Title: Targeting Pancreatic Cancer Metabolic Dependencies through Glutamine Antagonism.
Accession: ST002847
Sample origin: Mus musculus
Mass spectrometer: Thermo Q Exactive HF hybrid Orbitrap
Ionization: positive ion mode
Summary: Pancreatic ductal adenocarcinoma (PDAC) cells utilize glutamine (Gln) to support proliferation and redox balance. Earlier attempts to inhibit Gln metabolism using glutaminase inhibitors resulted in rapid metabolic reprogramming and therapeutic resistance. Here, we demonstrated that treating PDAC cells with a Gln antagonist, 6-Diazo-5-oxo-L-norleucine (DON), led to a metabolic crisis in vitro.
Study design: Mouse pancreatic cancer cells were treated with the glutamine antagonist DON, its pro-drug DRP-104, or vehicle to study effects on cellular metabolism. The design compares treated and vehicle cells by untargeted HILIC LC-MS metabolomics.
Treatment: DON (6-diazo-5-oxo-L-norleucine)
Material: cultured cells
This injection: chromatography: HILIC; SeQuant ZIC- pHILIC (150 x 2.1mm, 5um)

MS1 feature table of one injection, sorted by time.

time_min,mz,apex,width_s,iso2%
3.36,112.0507,1.3e5,80,-
3.36,213.1230,1.2e5,70,-
3.36,280.2629,1.1e5,77,-
3.36,212.0402,7.7e4,42,-
3.36,78.0465,7.7e4,6,-
3.36,212.0199,6.8e4,12,-
3.36,186.1123,6.4e4,30,-
3.36,166.0860,5.7e4,10,-
3.36,780.5878,5.5e4,41,-
3.36,190.1071,4.7e4,62,-
3.36,755.5386,4.7e4,31,-
3.36,216.8570,3.7e4,61,-
3.38,121.9815,2.5e5,8,-
3.38,785.6503,1.8e5,225,-
3.38,157.1698,1.5e5,53,-
3.38,124.0869,7.3e4,50,-
3.38,583.5276,4.8e4,17,-
3.38,781.5535,4.2e4,18,-
3.38,604.5362,3.4e4,15,-
3.41,121.9827,2.4e5,13,-
3.41,78.0802,1.8e5,14,-
3.41,194.0843,1.8e5,70,-
3.41,213.0942,1.6e5,15,-
3.41,212.1505,1.2e5,19,-
3.41,190.0652,9.0e4,12,-
3.41,748.5785,8.3e4,19,-
3.41,637.5742,7.4e4,87,-
3.41,111.0555,4.5e4,8,-
3.41,212.2069,4.0e4,51,-
3.43,121.9595,2.0e5,8,-
3.43,301.2923,8.8e4,33,-
3.43,776.6058,6.3e4,28,-
3.43,285.2419,4.6e4,8,-
3.43,618.5652,4.3e4,24,-
3.43,731.6042,3.7e4,49,-
3.45,112.0871,2.8e5,356,-
3.45,78.0791,1.6e5,7,-
3.45,828.6811,5.4e4,21,-
3.45,782.6035,4.8e4,82,-
3.47,121.9824,2.5e5,8,-
3.47,78.0567,1.8e5,11,-
3.47,186.0581,1.2e5,13,-
3.47,88.0761,1.1e5,69,-
3.47,613.5574,6.8e4,18,-
3.47,620.5960,6.3e4,53,-
3.47,72.0814,5.5e4,32,-
3.47,310.2580,4.7e4,120,-
3.47,578.4170,4.0e4,20,-
3.50,612.5540,9.3e4,65,-
3.50,142.0861,6.3e4,67,-
3.50,78.0726,5.4e4,16,-
3.50,190.0529,4.3e4,26,-
3.52,121.9606,1.8e5,11,-
3.52,122.0052,1.7e5,19,-
3.52,78.0799,1.6e5,5,-
3.52,250.0504,9.9e4,56,-
3.52,204.0687,7.0e4,28,-
3.52,78.0457,6.6e4,22,-
3.52,403.9396,5.8e4,16,-
3.52,165.0479,4.3e4,7,-
3.52,488.1121,4.1e4,30,-
3.52,639.5729,3.7e4,9,-
3.52,121.9751,3.6e4,9,-
3.54,78.0802,1.6e5,10,-
3.54,235.0799,5.3e4,55,-
3.54,139.0500,4.6e4,27,-
3.54,122.0096,4.0e4,37,-
3.56,267.1445,1.7e5,30,-
3.58,227.1750,2.1e5,30,-
3.58,213.0942,1.4e5,10,-
3.58,211.9830,3.5e4,40,-
3.61,816.6419,2.4e5,150,-
3.61,749.6161,1.4e5,29,-
3.61,748.5790,1.0e5,26,-
3.61,638.5691,7.0e4,74,-
3.61,198.0524,4.9e4,10,-
3.61,183.0915,4.9e4,10,-
3.61,96.0641,4.8e4,67,-
3.61,93.7873,4.0e4,20,-
3.61,143.0813,3.9e4,15,-
3.61,825.6537,3.8e4,30,-
3.61,170.0963,3.6e4,16,-
3.61,129.1023,3.5e4,22,-
3.63,702.5412,2.8e5,159,-
3.63,181.0258,2.6e5,16,-
3.63,611.5590,1.6e5,89,-
3.63,122.0049,1.5e5,26,-
3.63,705.5896,1.2e5,28,-
3.63,581.5486,6.2e4,65,-
3.63,151.0612,5.3e4,33,-
3.63,156.1017,3.7e4,11,-
3.63,128.0705,3.7e4,26,-
3.63,520.5076,3.6e4,18,-
3.66,121.9828,2.4e5,20,-
3.66,646.5957,1.6e5,57,-
3.66,672.6111,1.4e5,46,-
3.66,78.0698,1.1e5,14,-
3.66,487.9410,1.1e5,14,-
3.66,646.6115,9.6e4,86,-
3.66,121.9631,9.6e4,12,-
3.66,155.1064,7.0e4,19,-
3.66,841.6483,5.8e4,56,-
3.66,664.5259,4.8e4,24,-
3.66,121.9389,4.5e4,12,-
3.66,771.5710,4.4e4,27,-
3.66,399.3457,3.7e4,37,-
3.66,583.5280,3.5e4,35,-
3.68,78.0805,1.9e5,15,-
3.68,212.0381,1.1e5,34,-
3.68,162.0581,9.7e4,32,-
3.68,122.0064,7.8e4,9,-
3.68,121.9373,6.2e4,35,-
3.68,445.1638,5.8e4,42,-
3.68,243.1489,4.8e4,18,-
3.68,151.0864,3.9e4,14,-
3.70,262.0462,2.0e5,31,-
3.70,121.9611,1.9e5,8,-
3.70,78.0573,1.6e5,22,-
3.70,788.6670,9.3e4,12,-
3.70,843.6642,7.0e4,30,-
3.70,125.0709,6.9e4,59,-
3.70,784.6190,6.6e4,52,-
3.70,122.0256,4.9e4,42,-
3.73,78.0785,1.4e5,8,-
3.73,263.9806,5.0e4,31,-
3.73,114.0663,3.6e4,31,-
3.73,278.2474,3.4e4,32,-
3.75,395.3986,6.1e4,75,-
3.75,398.8986,4.8e4,9,-
3.75,415.0415,3.8e4,26,-
3.79,781.5531,3.7e4,22,-
3.81,100.0760,2.9e5,24,-
3.81,78.0788,1.5e5,7,-
3.81,705.5888,1.3e5,105,-
3.81,272.9396,1.1e5,15,-
3.81,487.9290,1.1e5,16,-
3.81,396.9009,7.2e4,12,-
3.83,151.0963,2.7e5,24,-
3.83,78.0449,6.5e4,9,-
3.83,168.9928,6.2e4,7,-
3.83,332.3303,5.3e4,111,-
3.83,647.6151,5.1e4,92,-
3.83,810.6792,4.9e4,70,-
3.83,764.5967,4.0e4,24,-
3.83,778.5711,4.0e4,32,-
3.83,121.9736,3.7e4,29,-
3.83,488.1057,3.5e4,17,-
3.86,121.9815,2.1e5,7,-
3.86,78.0564,1.4e5,11,-
3.86,122.0051,1.0e5,9,-
3.86,89.0602,5.4e4,59,-
3.86,168.1228,4.0e4,21,-
3.86,689.5571,3.8e4,41,-
3.86,110.0602,3.5e4,23,-
3.88,78.0673,1.4e5,19,-
3.88,628.6007,5.9e4,82,-
3.88,166.0653,4.0e4,30,-
3.88,147.0550,4.0e4,23,-
3.90,78.0786,1.4e5,12,-
3.90,121.9962,4.7e4,35,-
3.90,403.3604,4.3e4,22,-
3.90,577.5176,4.3e4,26,-
3.93,213.0946,1.6e5,37,-
3.93,122.0015,1.4e5,14,-
3.93,212.1510,9.6e4,24,-
3.93,423.1813,9.4e4,57,-
3.93,803.6689,8.6e4,69,-
3.93,829.6843,3.4e4,12,-
3.95,169.0758,1.3e5,23,-
3.95,332.9633,4.7e4,16,-
3.95,132.1018,3.6e4,12,-
3.95,714.5404,3.4e4,18,-
3.95,340.3926,3.4e4,28,-
3.97,270.3149,1.8e5,187,-
3.97,78.0555,1.4e5,13,-
3.97,368.4241,4.3e4,44,-
3.99,802.6286,6.6e4,26,-
3.99,750.6256,5.4e4,34,-
3.99,121.9351,4.8e4,16,-
3.99,257.1643,4.2e4,54,-
3.99,139.0499,3.5e4,20,-
4.01,78.0797,1.3e5,7,-
4.01,78.0569,1.2e5,11,-
4.01,78.0902,6.2e4,16,-
4.01,824.6499,6.2e4,110,-
4.01,757.5911,4.5e4,58,-
4.04,206.1385,1.5e5,30,-
4.04,78.0680,1.2e5,5,-
4.04,78.0449,5.4e4,33,-
4.04,134.0810,5.1e4,23,-
4.04,216.0619,3.4e4,25,-
4.06,487.9203,8.9e4,12,-
4.06,137.0708,6.9e4,20,-
4.08,249.1844,4.6e4,65,-
4.08,847.6602,3.4e4,17,-
4.10,174.0218,2.4e5,28,-
4.10,749.6221,1.7e5,76,-
4.10,178.0289,1.6e5,28,-
4.10,365.2060,1.6e5,390,-
4.10,86.0605,1.4e5,19,-
4.10,121.9580,1.2e5,32,-
4.10,748.5794,7.2e4,63,-
4.10,182.0403,4.8e4,17,-
4.10,707.5755,4.5e4,144,-
4.10,353.2061,3.9e4,50,-
4.13,298.0961,1.5e5,28,-
4.13,355.0623,1.4e5,25,-
4.13,78.0559,1.3e5,8,-
4.13,130.0862,1.2e5,34,-
4.13,400.2431,1.2e5,84,-
4.13,78.0785,1.2e5,9,-
4.13,302.3045,8.3e4,55,-
4.13,144.0653,6.6e4,24,-
4.13,78.0437,5.4e4,30,-
4.15,181.1081,1.5e5,25,-
4.15,298.3460,8.7e4,60,-
4.15,192.0686,6.0e4,23,-
4.15,214.1798,3.7e4,17,-
4.15,243.1488,3.6e4,17,-
4.17,419.3144,4.9e4,58,-
4.19,78.0676,1.4e5,14,-
4.19,723.5973,3.9e4,15,-
4.21,121.9809,2.0e5,17,-
4.21,89.0714,6.4e4,18,-
4.21,211.1187,5.2e4,30,-
4.21,735.6061,4.6e4,14,-
4.21,676.4889,3.4e4,17,-
4.24,123.0793,2.7e5,9,-
4.24,279.0900,1.8e5,30,-
4.24,78.0799,1.5e5,6,-
4.24,78.0686,1.5e5,17,-
4.24,212.0382,8.1e4,13,-
4.24,133.0357,4.3e4,20,-
4.24,825.6542,4.0e4,34,-
4.26,121.9591,1.9e5,14,-
4.26,78.0566,1.8e5,9,-
4.26,122.0033,1.8e5,14,-
4.26,826.6650,6.3e4,65,-
4.26,78.0459,6.2e4,11,-
4.26,105.9539,6.1e4,94,-
4.26,93.7840,4.2e4,26,-
4.26,156.1379,3.4e4,18,-
4.29,122.0045,2.1e5,12,-
4.29,78.0799,2.1e5,5,-
4.29,78.0572,2.0e5,11,-
4.29,487.9354,2.0e5,15,-
4.29,78.0682,1.8e5,6,-
4.29,103.9557,1.3e5,65,-
4.29,649.6302,9.8e4,107,-
4.29,78.0907,7.9e4,11,-
4.32,123.0053,2.5e5,6,-
4.32,121.9604,2.1e5,12,-
4.32,121.9935,1.1e5,17,-
4.32,78.0472,8.9e4,10,-
4.32,78.0914,8.6e4,11,-
4.34,78.0692,2.6e5,9,-
4.34,164.0816,2.3e5,23,-
4.34,78.0578,2.0e5,11,-
4.34,123.0395,1.5e5,16,-
4.34,121.9389,9.0e4,25,-
4.34,237.9106,7.2e4,37,-
4.34,488.1147,6.1e4,15,-
4.34,122.0140,5.0e4,11,-
4.34,777.6461,4.4e4,33,-
4.34,803.6319,3.5e4,34,-
4.37,123.0762,1.9e5,13,-
4.37,123.0363,1.6e5,8,-
4.37,123.0729,1.6e5,20,-
4.37,487.7593,6.5e4,22,-
4.37,430.3879,6.3e4,64,-
4.37,674.6268,6.1e4,64,-
4.37,78.0497,4.5e4,20,-
4.40,122.0055,2.9e5,12,-
4.40,122.6393,1.7e5,8,-
4.40,123.4734,1.5e5,14,-
4.40,78.0468,1.2e5,9,-
4.40,78.0918,1.1e5,8,-
4.40,122.0275,1.1e5,9,-
4.40,78.0341,1.1e5,12,-
4.40,78.0749,8.0e4,16,-
4.40,122.0156,6.5e4,24,-
4.40,183.0043,6.3e4,50,-
4.40,125.7043,4.7e4,14,-
4.40,78.1150,4.7e4,20,-
4.40,93.7842,4.4e4,15,-
4.42,123.3782,1.7e5,17,-
4.42,174.0547,1.2e5,38,-
4.42,78.0785,9.8e4,23,-
4.42,121.9916,9.0e4,20,-
4.42,147.9835,8.8e4,67,-
4.42,488.1215,7.9e4,14,-
4.42,121.9685,7.6e4,23,-
4.42,125.1072,7.3e4,55,-
4.42,639.5901,6.3e4,19,-
4.42,799.6655,5.8e4,66,-
4.42,87.2946,5.1e4,18,-
4.42,216.8605,4.8e4,25,-
4.42,78.0885,4.6e4,35,-
4.42,848.6709,4.3e4,13,-
4.42,629.5479,4.2e4,13,-
4.42,749.5867,4.0e4,76,-
4.45,78.0586,2.7e5,10,-
4.45,487.9426,1.9e5,13,-
4.45,122.7587,1.7e5,17,-
4.45,123.3530,1.4e5,16,-
4.45,123.1517,1.1e5,17,-
4.45,123.0832,1.1e5,16,-
4.45,122.9740,8.3e4,13,-
4.45,123.0242,7.9e4,10,-
4.45,78.0859,7.6e4,9,-
4.45,93.7848,5.3e4,14,-
4.45,78.0354,5.1e4,18,-
4.47,122.9585,1.5e5,12,-
4.47,78.0927,1.3e5,13,-
4.47,123.0869,1.2e5,7,-
4.47,612.5541,9.0e4,8,-
4.47,122.0286,8.5e4,14,-
4.47,355.2873,7.0e4,82,-
4.47,78.0863,6.4e4,18,-
4.47,487.7682,5.2e4,10,-
4.47,403.3596,4.5e4,21,-
4.47,731.6039,4.5e4,56,-
4.47,121.9503,4.1e4,23,-
4.50,78.0813,2.9e5,13,-
4.50,122.7323,2.7e5,7,-
4.50,78.0705,2.6e5,5,-
4.50,78.0593,2.4e5,7,-
4.50,123.3792,2.4e5,8,-
4.50,122.0079,2.4e5,7,-
4.50,78.0343,1.3e5,7,-
4.50,123.0710,1.2e5,25,-
4.50,761.6220,1.1e5,24,-
4.50,105.0449,9.7e4,20,-
4.50,121.9406,8.9e4,14,-
4.50,487.9490,8.9e4,18,-
4.50,630.6163,7.8e4,93,-
4.50,125.0709,6.3e4,24,-
4.50,78.0360,4.9e4,17,-
4.50,78.0248,4.8e4,9,-
4.50,798.5979,4.6e4,20,-
4.52,121.9863,2.7e5,8,-
4.52,78.0819,2.3e5,7,-
4.52,648.6269,1.6e5,165,-
4.52,88.0761,9.4e4,67,-
4.52,78.0602,9.1e4,8,-
4.52,78.0719,7.3e4,38,-
4.52,122.0111,5.7e4,23,-
4.52,122.0279,5.0e4,8,-
4.52,186.2212,4.1e4,13,-
4.52,93.7860,3.8e4,18,-
4.54,121.9832,2.6e5,9,-
4.54,123.1042,2.5e5,9,-
4.54,122.7335,1.8e5,13,-
4.54,226.0033,7.2e4,19,-
4.54,121.9950,7.1e4,27,-
4.54,791.5605,4.4e4,38,-
4.54,368.4242,3.6e4,82,-
4.56,97.0399,1.1e5,15,-
4.56,212.1516,5.9e4,8,-
4.56,603.5330,4.5e4,46,-
4.58,121.9605,2.2e5,10,-
4.58,383.3298,4.8e4,52,-
4.58,121.9778,4.4e4,14,-
4.58,413.3223,3.4e4,13,-
4.60,402.3565,1.7e5,95,-
4.60,487.9375,1.2e5,10,-
4.60,107.0606,8.3e4,16,-
4.60,78.0919,7.7e4,10,-
4.60,244.1904,4.6e4,124,-
4.60,823.6371,4.6e4,11,-
4.60,168.0896,4.4e4,15,-
4.60,122.7343,4.0e4,9,-
4.60,145.9789,3.4e4,50,-
4.62,750.6258,5.6e4,97,-
4.62,759.6353,4.9e4,112,-
4.64,78.0584,1.8e5,8,-
4.64,170.0922,1.3e5,24,-
4.64,120.0656,5.7e4,21,-
4.64,870.6918,3.9e4,46,-
4.67,282.1190,4.1e4,24,-
4.67,829.6845,3.5e4,38,-
4.69,271.3184,4.4e4,29,-
4.69,263.0957,4.2e4,24,-
4.69,487.7665,3.4e4,39,-
4.71,121.9843,1.7e5,17,-
4.71,143.1541,5.7e4,44,-
4.71,352.3200,4.4e4,50,-
4.71,243.2063,3.8e4,127,-
4.71,138.0548,3.7e4,26,-
4.71,161.0919,3.4e4,18,-
4.73,91.0295,7.5e4,272,-
4.73,69.0454,4.8e4,17,-
4.73,190.0500,4.6e4,11,-
4.73,757.5547,4.0e4,76,-
4.75,213.0943,1.3e5,13,-
4.75,223.1074,4.0e4,20,-
4.75,249.1845,3.9e4,75,-
4.78,121.9621,1.3e5,25,-
4.78,152.0496,1.2e5,28,-
4.78,84.0449,1.1e5,35,-
